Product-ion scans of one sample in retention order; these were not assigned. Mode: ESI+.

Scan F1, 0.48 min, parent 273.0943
large: 159.028 273.094 | small: 70.065 72.081 241.069 255.084 269.932

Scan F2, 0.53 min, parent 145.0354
large: 103.054 122.019 | small: 53.939 72.937 78.997 84.960 86.973 97.008 102.970 104.009 104.058 121.966 123.023 126.955

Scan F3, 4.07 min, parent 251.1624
large: 251.163 | small: 60.934 67.055 95.085 97.114 105.070 109.065 117.070 131.086 156.891 159.117 187.918 203.939 209.946 210.091 210.939 227.955 228.951

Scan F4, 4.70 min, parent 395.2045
large: 58.012 79.055 101.059 114.848 135.044 148.108 161.146 200.211 221.116 263.126

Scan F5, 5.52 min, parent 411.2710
large: 411.271 | small: 51.063

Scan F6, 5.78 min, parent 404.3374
large: 83.110 93.070 111.081 190.991 343.223

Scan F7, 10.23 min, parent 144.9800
large: 121.966 | small: 62.929 103.956 131.962 144.982

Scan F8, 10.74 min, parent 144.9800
large: 121.966 | small: 62.929 103.955 144.982

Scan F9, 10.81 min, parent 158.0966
large: 90.977 158.096 | small: 74.938 81.883 117.960

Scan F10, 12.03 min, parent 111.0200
large: 69.934 70.942 70.958 87.004 88.004 88.968 97.009 | small: 55.935 68.963 71.930 72.937 77.999 78.999 88.952 89.002 90.948 96.009 98.007

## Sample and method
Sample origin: Mus musculus
Acquired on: Q Exactive
Method: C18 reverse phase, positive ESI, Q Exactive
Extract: methanol-water (1:1)
Sex: female
Data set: ABX 3D Mouse Plates 17-21
